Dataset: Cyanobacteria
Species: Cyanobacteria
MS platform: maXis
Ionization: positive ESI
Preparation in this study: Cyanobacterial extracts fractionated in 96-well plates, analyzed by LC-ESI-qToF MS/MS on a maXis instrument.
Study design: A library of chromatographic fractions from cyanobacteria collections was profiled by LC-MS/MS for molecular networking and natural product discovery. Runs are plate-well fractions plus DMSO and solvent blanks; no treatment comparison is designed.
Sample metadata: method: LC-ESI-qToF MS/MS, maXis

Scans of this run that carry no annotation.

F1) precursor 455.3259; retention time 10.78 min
'122.955','275'
'133.083','372'
'184.890','310'
'185.887','592'
'203.912','296'
'226.954','310'
'250.902','310'
'261.019','317'
'272.189','269'
'284.821','303'
'287.865','269'
'320.866','668'
'321.866','255'
'325.238','296'
'385.063','303'
'385.173','289'
'388.862','516'
'390.180','275'
'416.988','337'
'419.247','358'
'430.919','324'
'434.968','434'
'444.385','275'
'452.302','303'
'452.493','289'
'452.802','551'
'453.296','999'
'453.791','351'

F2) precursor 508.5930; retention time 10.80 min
'134.090','229'
'185.881','180'
'216.923','176'
'226.951','475'
'254.873','180'
'256.302','453'
'257.302','176'
'286.303','207'
'300.896','176'
'306.892','594'
'315.154','198'
'346.787','299'
'352.385','176'
'356.168','180'
'371.165','326'
'374.890','198'
'389.178','229'
'414.777','180'
'439.152','185'
'441.300','999'
'442.299','246'
'443.349','282'
'453.284','229'
'472.260','198'
'504.038','180'
'504.807','220'
'505.532','198'
'505.831','185'

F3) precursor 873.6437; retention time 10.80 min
'158.912','74'
'158.957','73'
'200.953','70'
'218.917','79'
'223.758','82'
'226.951','414'
'247.077','74'
'375.405','76'
'430.916','199'
'438.502','295'
'439.507','233'
'440.516','66'
'441.296','852'
'442.297','119'
'445.119','80'
'455.193','74'
'455.312','999'
'455.469','73'
'456.320','341'
'457.241','68'
'457.276','148'
'527.121','82'
'536.579','70'
'566.891','93'
'589.245','70'
'624.796','68'
'714.942','66'
'840.587','80'

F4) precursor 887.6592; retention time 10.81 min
'158.964','93'
'175.132','98'
'226.952','314'
'243.943','85'
'261.141','93'
'341.205','98'
'350.229','89'
'362.929','91'
'379.910','85'
'388.862','113'
'420.886','89'
'430.921','98'
'455.312','999'
'456.319','467'
'456.395','98'
'457.266','85'
'457.317','100'
'458.280','82'
'466.536','194'
'471.291','109'
'474.177','116'
'489.324','87'
'506.525','87'
'522.608','87'
'620.937','85'
'671.168','82'
'692.795','93'
'753.294','105'

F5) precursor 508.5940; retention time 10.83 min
'226.948','218'
'228.951','113'
'238.909','147'
'256.262','194'
'256.297','216'
'260.764','131'
'270.320','121'
'282.319','118'
'283.176','108'
'284.288','229'
'306.893','179'
'308.883','118'
'355.375','108'
'371.160','160'
'381.792','121'
'397.999','118'
'424.310','118'
'439.151','160'
'441.299','999'
'442.305','326'
'443.318','110'
'444.803','118'
'480.026','171'
'488.447','139'
'500.847','110'
'505.310','176'
'506.565','205'
'506.762','131'

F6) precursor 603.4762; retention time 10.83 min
'69.012','520'
'94.063','400'
'111.041','420'
'173.084','540'
'185.130','460'
'199.921','390'
'226.951','999'
'227.949','450'
'243.119','410'
'262.905','500'
'291.253','390'
'296.862','450'
'304.241','430'
'305.120','400'
'360.261','460'
'415.208','450'
'426.150','540'
'430.911','829'
'446.723','549'
'463.297','400'
'471.942','420'
'498.898','599'
'520.570','390'
'566.886','490'
'573.353','480'
'573.839','430'
'601.408','510'
'601.442','420'

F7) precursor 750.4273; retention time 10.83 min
'159.967','84'
'203.107','91'
'217.086','87'
'226.952','241'
'232.924','91'
'256.960','71'
'273.173','78'
'319.147','92'
'327.224','80'
'362.923','85'
'401.225','98'
'430.914','113'
'441.293','71'
'446.880','94'
'456.837','145'
'532.400','77'
'556.877','77'
'566.901','138'
'705.314','73'
'709.378','999'
'710.381','633'
'711.378','910'
'712.383','260'
'712.467','73'
'735.635','82'
'746.847','112'
'747.845','91'
'748.509','75'

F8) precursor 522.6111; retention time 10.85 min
'158.966','107'
'184.887','226'
'226.950','237'
'244.163','113'
'252.877','136'
'253.880','181'
'272.168','98'
'296.290','98'
'320.858','104'
'371.180','115'
'387.126','130'
'388.853','396'
'442.294','124'
'455.311','999'
'455.391','104'
'456.315','196'
'457.311','145'
'472.556','111'
'474.999','121'
'479.660','98'
'485.798','98'
'499.276','117'
'516.564','98'
'519.304','98'
'519.667','124'
'519.847','128'
'520.307','102'
'520.574','405'

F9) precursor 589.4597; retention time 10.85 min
'127.133','560'
'142.055','413'
'183.073','465'
'184.887','698'
'185.138','370'
'199.092','379'
'201.071','370'
'203.905','439'
'221.109','801'
'252.879','543'
'301.212','388'
'302.927','379'
'306.906','353'
'320.865','758'
'441.297','465'
'442.326','353'
'456.336','526'
'456.844','999'
'520.261','396'
'541.401','370'
'554.621','388'
'554.897','491'
'555.844','405'
'586.401','413'
'586.873','353'
'587.411','620'
'587.486','500'
'587.542','792'

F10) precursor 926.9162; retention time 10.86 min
'158.960','89'
'200.944','77'
'216.918','93'
'226.950','265'
'252.871','87'
'270.241','79'
'284.890','157'
'301.202','83'
'351.238','85'
'362.927','283'
'388.851','83'
'422.911','83'
'430.916','139'
'456.831','143'
'492.426','95'
'494.564','999'
'495.566','525'
'496.567','139'
'497.574','103'
'508.581','180'
'515.764','87'
'562.215','87'
'677.806','85'
'744.872','91'
'796.775','124'
'806.821','93'
'857.725','91'
'924.018','85'

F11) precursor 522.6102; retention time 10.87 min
'90.978','121'
'139.073','86'
'158.964','82'
'182.890','84'
'184.887','178'
'206.153','104'
'226.948','214'
'252.871','108'
'282.323','92'
'294.205','84'
'320.864','274'
'321.853','86'
'362.917','135'
'388.849','118'
'392.796','94'
'412.860','90'
'436.241','86'
'455.314','999'
'456.316','139'
'461.278','86'
'464.232','110'
'476.484','94'
'479.987','92'
'514.468','86'
'518.853','98'
'519.325','96'
'519.790','94'
'520.581','221'

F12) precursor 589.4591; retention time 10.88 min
'111.044','410'
'155.065','428'
'156.077','392'
'203.122','535'
'221.113','767'
'226.949','419'
'246.129','428'
'252.879','500'
'253.898','392'
'303.153','428'
'320.977','383'
'338.167','365'
'375.342','428'
'383.170','455'
'383.330','464'
'386.985','365'
'388.848','392'
'442.301','357'
'450.799','392'
'455.191','365'
'455.311','820'
'456.308','749'
'456.834','401'
'524.813','535'
'554.879','375'
'587.411','455'
'587.498','375'
'587.551','999'

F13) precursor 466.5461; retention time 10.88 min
'158.962','623'
'158.989','803'
'160.985','639'
'162.912','655'
'184.884','590'
'226.952','704'
'254.294','623'
'264.987','999'
'284.809','590'
'301.033','639'
'331.004','704'
'331.218','639'
'332.813','655'
'343.830','671'
'352.814','573'
'362.929','901'
'385.173','655'
'430.921','655'
'451.357','623'
'463.341','753'
'464.516','639'

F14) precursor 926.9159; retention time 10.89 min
'158.963','70'
'217.931','35'
'218.917','38'
'226.951','195'
'242.920','46'
'291.735','39'
'315.181','36'
'320.867','41'
'352.085','36'
'362.936','49'
'388.851','40'
'430.900','70'
'444.304','39'
'446.319','38'
'447.901','38'
'456.304','38'
'465.210','38'
'478.545','38'
'494.110','37'
'494.564','999'
'495.567','387'
'496.574','148'
'498.588','38'
'568.954','36'
'582.898','36'
'624.863','36'
'669.053','38'
'715.892','38'

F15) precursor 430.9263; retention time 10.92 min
'68.905','51'
'78.031','54'
'90.976','54'
'149.025','130'
'150.025','58'
'158.963','225'
'165.086','56'
'226.952','999'
'227.951','46'
'252.876','62'
'293.171','44'
'294.954','87'
'307.189','58'
'320.864','169'
'362.916','85'
'363.175','59'
'428.314','45'
'429.182','55'
'429.221','56'
'429.321','42'

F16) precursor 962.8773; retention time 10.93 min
'175.836','83'
'200.950','90'
'216.923','76'
'226.953','192'
'243.941','87'
'311.013','79'
'320.859','78'
'352.889','103'
'362.929','124'
'422.870','79'
'430.914','124'
'446.900','81'
'455.312','999'
'456.315','336'
'457.321','90'
'491.125','79'
'495.562','107'
'504.257','81'
'515.914','90'
'524.911','89'
'552.304','78'
'556.880','87'
'579.268','89'
'614.841','107'
'618.750','85'
'858.291','85'
'959.722','79'
'962.869','107'

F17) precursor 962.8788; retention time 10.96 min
'158.964','177'
'197.979','96'
'268.960','82'
'283.266','84'
'285.945','94'
'294.938','116'
'312.305','94'
'352.885','88'
'354.902','98'
'362.922','108'
'414.880','86'
'437.197','126'
'455.313','999'
'456.315','313'
'468.533','84'
'509.545','180'
'512.957','86'
'557.253','86'
'577.300','84'
'602.782','100'
'638.230','104'
'665.321','108'
'677.795','104'
'746.692','84'
'797.831','98'
'811.815','110'
'848.791','90'
'891.580','84'

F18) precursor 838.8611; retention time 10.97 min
'55.991','86'
'90.976','89'
'158.964','335'
'171.097','95'
'214.995','84'
'226.951','999'
'227.948','86'
'242.924','115'
'362.928','308'
'414.803','102'
'430.913','355'
'455.314','126'
'474.869','86'
'507.778','84'
'524.820','84'
'541.341','87'
'558.870','84'
'566.887','693'
'567.844','93'
'613.475','91'
'634.872','311'
'635.864','136'
'699.961','95'
'702.869','675'
'703.871','115'
'770.860','226'
'771.863','135'
'786.937','96'

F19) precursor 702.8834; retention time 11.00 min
'90.978','79'
'154.068','80'
'158.964','290'
'160.970','82'
'209.888','89'
'222.126','82'
'226.950','763'
'252.875','129'
'255.069','87'
'255.162','79'
'271.322','87'
'294.943','134'
'320.876','82'
'362.926','209'
'420.879','82'
'430.914','999'
'452.961','82'
'498.901','311'
'499.904','95'
'499.989','90'
'505.258','82'
'552.435','94'
'566.886','271'
'669.471','85'
'669.523','94'
'670.465','122'
'672.419','102'
'698.988','92'

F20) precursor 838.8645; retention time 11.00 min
'158.965','178'
'226.952','999'
'227.949','77'
'293.100','74'
'293.209','94'
'294.941','122'
'299.003','86'
'306.894','94'
'403.242','92'
'430.913','230'
'431.905','194'
'498.897','88'
'506.175','113'
'551.496','76'
'566.886','340'
'567.908','94'
'573.778','81'
'589.717','94'
'634.880','239'
'635.880','139'
'682.904','74'
'702.863','373'
'703.866','130'
'708.734','79'
'718.349','88'
'770.869','180'
'771.485','92'
'775.796','79'

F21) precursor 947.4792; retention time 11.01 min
'200.947','269'
'226.951','814'
'227.115','342'
'280.144','224'
'294.940','219'
'298.858','241'
'372.157','241'
'438.503','999'
'439.147','326'
'439.504','960'
'441.297','601'
'442.303','359'
'455.311','269'
'456.832','241'
'472.909','264'
'498.899','236'
'503.241','236'
'573.845','286'
'577.239','247'
'592.853','275'
'646.669','247'
'651.303','224'
'676.269','230'
'749.344','264'
'780.437','241'
'865.307','269'
'881.308','241'
'941.116','224'

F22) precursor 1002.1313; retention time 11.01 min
'158.964','52'
'200.950','55'
'226.950','302'
'239.146','70'
'270.984','52'
'284.967','56'
'294.947','78'
'362.926','231'
'388.851','66'
'390.878','61'
'405.911','66'
'420.893','53'
'430.918','97'
'494.566','999'
'494.653','65'
'495.213','54'
'495.568','263'
'496.578','73'
'497.575','93'
'508.775','58'
'524.823','156'
'559.214','61'
'634.875','60'
'702.864','119'
'796.759','75'
'864.745','79'
'875.805','53'
'999.643','56'

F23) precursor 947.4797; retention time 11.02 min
'135.006','275'
'158.966','433'
'205.038','238'
'226.951','645'
'243.946','249'
'254.936','233'
'268.960','238'
'270.981','259'
'336.841','259'
'336.926','407'
'353.049','227'
'378.901','227'
'404.916','296'
'411.438','243'
'413.447','227'
'430.913','333'
'438.499','909'
'439.499','634'
'441.295','999'
'446.879','233'
'455.313','433'
'552.276','280'
'583.899','433'
'605.948','323'
'641.861','264'
'647.287','238'
'851.786','264'
'944.085','243'

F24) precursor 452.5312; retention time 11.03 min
'147.935','719'
'216.934','999'
'226.952','940'
'228.948','719'
'315.143','820'
'337.853','920'
'382.302','760'
'383.303','719'
'385.175','620'
'410.047','959'
'450.225','999'

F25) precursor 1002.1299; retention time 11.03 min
'158.960','54'
'200.947','54'
'203.108','57'
'226.950','482'
'320.864','114'
'362.927','102'
'394.890','53'
'403.241','70'
'421.959','62'
'425.166','54'
'430.917','198'
'456.840','58'
'492.555','53'
'494.564','999'
'495.567','406'
'496.574','65'
'508.564','54'
'556.864','100'
'557.799','69'
'560.132','65'
'567.034','61'
'641.150','60'
'702.868','96'
'802.784','69'
'932.778','55'
'966.132','54'
'979.289','61'
'1000.243','62'

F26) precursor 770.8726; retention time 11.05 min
'89.049','72'
'147.119','86'
'158.965','284'
'226.952','999'
'228.952','78'
'263.129','206'
'277.987','80'
'294.936','76'
'306.895','82'
'325.141','122'
'357.205','76'
'362.928','456'
'363.936','76'
'401.235','112'
'407.863','88'
'430.914','255'
'432.911','105'
'472.286','95'
'473.079','196'
'498.906','500'
'498.976','86'
'525.779','74'
'529.491','78'
'566.892','290'
'568.894','88'
'582.727','74'
'634.876','202'
'702.869','196'

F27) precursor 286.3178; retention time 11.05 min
'210.780','811'
'215.886','895'
'222.008','749'
'243.887','999'
'245.877','937'
'284.008','729'
'284.295','770'

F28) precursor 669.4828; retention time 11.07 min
'157.039','187'
'159.004','331'
'162.156','242'
'191.126','234'
'227.005','999'
'229.007','319'
'233.173','230'
'235.188','196'
'283.327','213'
'295.013','196'
'306.988','230'
'311.367','281'
'363.017','200'
'364.019','204'
'431.011','399'
'441.414','191'
'445.101','191'
'499.020','221'
'533.018','200'
'535.567','187'
'635.017','196'
'640.592','208'
'660.299','174'
'662.193','272'
'666.620','174'
'667.158','183'
'667.564','268'
'667.646','331'

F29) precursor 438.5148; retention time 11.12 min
'159.038','233'
'193.770','221'
'227.058','244'
'245.060','238'
'253.998','204'
'254.997','221'
'261.228','244'
'276.851','221'
'293.272','204'
'297.700','216'
'304.351','255'
'305.126','261'
'307.222','216'
'313.291','210'
'322.025','210'
'330.064','250'
'357.324','221'
'371.341','999'
'373.155','210'
'379.150','295'
'389.358','397'
'399.170','289'
'414.878','210'
'425.293','233'
'434.923','227'
'436.390','261'
'436.432','261'

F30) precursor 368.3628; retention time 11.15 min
'70.047','546'
'101.110','679'
'133.011','626'
'163.083','599'
'184.973','480'
'185.973','546'
'202.996','533'
'205.202','506'
'252.993','999'
'301.318','599'
'327.318','519'
'328.251','653'
'328.810','466'
'329.273','546'
'366.175','559'

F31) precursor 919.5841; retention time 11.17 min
'159.042','325'
'227.061','574'
'477.493','618'
'478.500','297'
'491.481','649'
'504.483','277'
'506.510','727'
'507.515','440'
'518.483','545'
'519.521','578'
'534.516','333'
'535.494','385'
'535.526','509'
'536.498','561'
'547.531','291'
'549.514','528'
'563.538','999'
'564.536','402'
'578.568','936'
'579.573','398'
'591.545','702'
'604.560','865'
'609.566','388'
'622.577','555'
'623.592','335'
'651.593','394'
'901.984','283'
'902.992','375'

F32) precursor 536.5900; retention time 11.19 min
'151.162','480'
'159.039','532'
'200.957','545'
'201.058','843'
'215.891','545'
'219.851','584'
'345.353','519'
'352.982','584'
'363.112','480'
'385.666','493'
'402.226','480'
'405.181','661'
'411.334','467'
'437.392','519'
'453.006','480'
'456.002','506'
'469.552','584'
'473.019','480'
'489.577','843'
'490.035','791'
'492.796','700'
'495.226','493'
'495.580','765'
'533.576','999'
'533.632','726'
'534.099','597'
'534.807','856'
'534.844','817'

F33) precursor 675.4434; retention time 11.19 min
'146.187','699'
'159.044','445'
'166.206','536'
'201.069','345'
'203.163','381'
'227.061','999'
'233.211','381'
'242.137','345'
'269.094','463'
'307.041','336'
'325.247','372'
'383.274','418'
'431.415','381'
'457.542','345'
'473.039','427'
'473.129','554'
'473.279','400'
'495.589','427'
'524.631','390'
'541.166','363'
'542.080','336'
'571.635','436'
'605.555','354'
'640.749','500'
'641.236','345'
'665.059','472'
'672.770','345'
'673.741','363'

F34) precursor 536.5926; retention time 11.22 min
'201.047','694'
'251.246','555'
'260.912','514'
'283.156','527'
'336.967','569'
'405.113','486'
'420.986','514'
'431.088','569'
'437.705','611'
'439.368','625'
'455.005','735'
'455.538','541'
'469.260','514'
'469.555','999'
'472.021','735'
'473.132','500'
'490.030','541'
'520.854','583'
'521.830','555'
'523.314','694'
'524.061','597'
'526.096','514'
'533.804','957'
'534.079','555'
'534.575','971'
'534.830','514'

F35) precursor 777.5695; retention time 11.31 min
'159.039','159'
'227.062','999'
'245.060','141'
'371.339','233'
'372.337','141'
'374.275','155'
'403.432','208'
'417.219','166'
'418.213','162'
'431.121','346'
'459.494','148'
'469.571','198'
'473.303','148'
'481.795','155'
'494.796','279'
'506.106','152'
'507.038','183'
'516.132','145'
'557.142','166'
'606.486','141'
'719.849','148'
'724.031','162'
'755.565','148'
'773.740','378'
'774.236','155'
'774.725','487'
'775.256','565'
'775.721','247'

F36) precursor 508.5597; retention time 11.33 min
'86.868','177'
'161.051','173'
'205.183','181'
'224.223','223'
'227.062','320'
'274.848','177'
'304.948','173'
'307.045','215'
'337.329','181'
'363.100','177'
'373.345','206'
'385.064','164'
'401.815','240'
'424.362','185'
'440.377','169'
'441.364','169'
'469.553','999'
'472.017','211'
'474.535','185'
'475.525','185'
'476.528','287'
'485.810','169'
'505.551','181'
'505.949','215'
'506.061','164'
'506.693','164'
'506.808','615'
'506.855','164'

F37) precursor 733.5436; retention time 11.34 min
'159.038','549'
'160.039','230'
'165.942','266'
'225.249','295'
'227.062','969'
'253.006','230'
'265.313','236'
'295.084','266'
'297.291','236'
'321.025','236'
'323.013','219'
'344.030','248'
'363.099','478'
'376.979','325'
'384.178','378'
'405.386','295'
'413.857','272'
'431.122','999'
'485.534','236'
'530.286','242'
'567.168','236'
'567.232','236'
'650.733','260'
'699.331','236'
'699.836','260'
'724.942','272'
'731.843','254'
'731.919','266'

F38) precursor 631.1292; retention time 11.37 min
'122.154','132'
'123.158','105'
'129.117','81'
'159.042','403'
'162.984','98'
'172.793','120'
'177.055','81'
'178.956','94'
'217.024','120'
'227.061','999'
'228.072','90'
'295.075','83'
'304.733','94'
'343.402','120'
'344.425','107'
'358.145','94'
'363.101','830'
'431.122','468'
'432.125','92'
'437.438','83'
'497.101','87'
'499.138','450'
'499.705','115'
'519.746','113'
'530.765','85'
'532.833','96'
'567.174','139'
'629.201','100'

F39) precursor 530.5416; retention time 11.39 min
'159.038','419'
'193.172','209'
'227.061','999'
'229.068','242'
'231.042','274'
'363.117','209'
'388.881','193'
'406.681','188'
'431.121','177'
'432.121','231'
'446.005','209'
'460.505','199'
'461.304','220'
'463.414','263'
'464.465','242'
'465.435','161'
'513.570','209'
'516.742','199'
'527.525','188'
'527.708','279'
'528.799','166'

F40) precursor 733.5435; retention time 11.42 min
'159.041','87'
'227.061','604'
'228.063','31'
'295.081','47'
'363.100','527'
'364.106','46'
'431.122','999'
'432.122','45'
'459.059','36'
'465.443','38'
'494.807','110'
'499.143','194'
'522.856','35'
'523.853','34'
'527.081','36'
'567.162','144'
'568.163','33'
'595.100','37'
'635.178','54'
'698.823','145'
'699.323','144'
'699.828','64'
'703.198','40'
'709.726','52'
'728.350','39'
'729.922','48'
'730.921','44'
'731.928','34'

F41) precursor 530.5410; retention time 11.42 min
'159.042','170'
'183.086','277'
'227.060','999'
'244.063','192'
'323.881','201'
'336.919','205'
'337.091','183'
'349.325','187'
'363.091','170'
'399.384','161'
'431.112','277'
'463.316','165'
'463.427','165'
'483.045','178'
'497.037','219'
'523.514','156'
'527.649','201'
'527.681','281'
'528.805','691'

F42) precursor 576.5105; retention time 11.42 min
'159.037','533'
'215.964','546'
'227.060','533'
'232.861','786'
'234.922','506'
'249.224','613'
'303.278','520'
'341.119','533'
'363.108','506'
'371.343','479'
'372.340','533'
'374.063','573'
'417.460','586'
'439.379','533'
'441.493','520'
'479.308','599'
'533.811','653'
'536.835','533'
'538.988','546'
'545.068','479'
'573.587','533'
'573.734','999'
'573.846','453'
'574.616','559'
'574.678','346'
'574.846','679'

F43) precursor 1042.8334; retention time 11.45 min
'159.040','109'
'219.243','115'
'227.061','999'
'295.080','134'
'363.100','338'
'364.106','167'
'364.163','91'
'431.119','272'
'432.141','130'
'499.146','124'
'504.106','95'
'519.528','95'
'525.123','91'
'567.162','155'
'595.171','95'
'635.184','138'
'636.188','91'
'689.088','93'
'703.196','107'
'773.237','148'
'839.242','99'
'840.254','97'
'864.922','99'
'881.319','105'
'907.270','247'
'988.096','99'
'1002.255','93'
'1038.552','103'

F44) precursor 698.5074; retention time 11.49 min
'111.099','106'
'146.189','97'
'159.042','208'
'165.094','85'
'175.211','87'
'217.033','150'
'227.062','999'
'243.290','85'
'293.102','78'
'361.301','90'
'362.907','107'
'363.103','192'
'389.966','107'
'412.112','92'
'431.122','528'
'431.200','90'
'499.146','301'
'525.096','102'
'560.134','90'
'566.128','106'
'567.166','514'
'616.680','82'
'625.146','87'
'635.189','129'
'669.788','106'
'696.290','83'
'696.336','102'
'696.853','85'

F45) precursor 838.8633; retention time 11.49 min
'141.910','66'
'157.084','80'
'159.043','176'
'160.049','69'
'227.061','999'
'235.194','75'
'363.103','332'
'405.113','67'
'431.123','180'
'432.121','106'
'465.435','107'
'499.139','104'
'500.159','69'
'503.441','78'
'566.227','75'
'566.891','66'
'567.165','297'
'568.163','66'
'571.226','69'
'585.818','66'
'635.184','119'
'635.254','67'
'660.078','75'
'702.223','75'
'703.203','321'
'705.211','93'
'712.419','70'
'771.211','116'

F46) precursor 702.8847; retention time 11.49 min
'104.058','77'
'137.126','80'
'153.000','82'
'159.040','361'
'160.041','78'
'184.989','89'
'227.060','920'
'228.066','90'
'262.913','82'
'295.083','87'
'346.334','111'
'363.101','234'
'389.054','87'
'407.103','78'
'431.122','999'
'432.122','201'
'459.221','80'
'499.134','358'
'507.373','77'
'518.273','77'
'567.168','305'
'575.167','90'
'635.171','89'
'699.332','447'
'699.825','249'
'700.318','358'
'700.431','80'
'701.232','99'

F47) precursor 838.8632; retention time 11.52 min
'104.996','41'
'159.039','187'
'174.214','49'
'226.985','41'
'227.061','999'
'228.061','61'
'295.079','60'
'363.103','172'
'364.110','50'
'375.377','43'
'431.123','294'
'471.518','40'
'499.139','199'
'499.202','46'
'500.135','40'
'528.774','40'
'567.163','481'
'568.169','63'
'601.174','48'
'635.185','189'
'699.315','40'
'703.202','385'
'704.208','60'
'771.224','122'
'772.229','42'
'800.790','45'
'825.942','56'
'836.046','51'

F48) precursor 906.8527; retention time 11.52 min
'159.041','137'
'160.047','82'
'217.039','88'
'227.061','999'
'244.048','94'
'253.000','94'
'292.074','126'
'295.078','141'
'363.100','324'
'364.121','82'
'421.096','97'
'431.124','371'
'438.700','81'
'502.204','86'
'567.168','414'
'568.176','84'
'609.194','81'
'625.180','82'
'635.181','264'
'636.200','146'
'639.208','88'
'645.645','81'
'703.198','206'
'771.227','214'
'772.226','84'
'773.227','82'
'839.247','169'
'902.989','111'

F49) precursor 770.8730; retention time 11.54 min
'146.194','70'
'159.042','222'
'169.214','54'
'191.874','67'
'219.910','71'
'227.062','999'
'297.133','63'
'355.086','70'
'363.101','273'
'364.109','60'
'378.376','55'
'431.121','353'
'433.134','56'
'473.315','56'
'499.141','233'
'500.148','109'
'501.157','55'
'503.709','60'
'508.545','56'
'542.557','68'
'566.972','54'
'567.165','243'
'568.174','75'
'606.721','59'
'635.190','79'
'645.145','59'
'703.193','85'
'704.457','70'

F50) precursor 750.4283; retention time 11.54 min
'91.123','48'
'159.039','88'
'176.042','46'
'227.063','144'
'228.065','38'
'251.073','41'
'363.109','49'
'445.064','44'
'488.393','52'
'494.800','63'
'509.843','43'
'523.497','41'
'598.284','44'
'631.724','38'
'653.640','51'
'654.634','49'
'693.681','70'
'695.700','51'
'696.700','47'
'709.723','999'
'710.296','38'
'710.729','519'
'711.724','575'
'712.727','191'
'713.730','92'
'714.737','39'
'747.915','53'
'748.216','87'

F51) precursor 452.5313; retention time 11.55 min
'159.039','469'
'162.088','482'
'187.132','506'
'227.063','939'
'237.179','433'
'285.290','518'
'321.029','566'
'322.028','542'
'327.365','469'
'371.338','807'
'385.318','433'
'385.355','999'
'387.364','614'
'394.381','590'
'413.458','421'
'417.481','638'
'440.228','446'
'441.829','566'
'450.506','433'
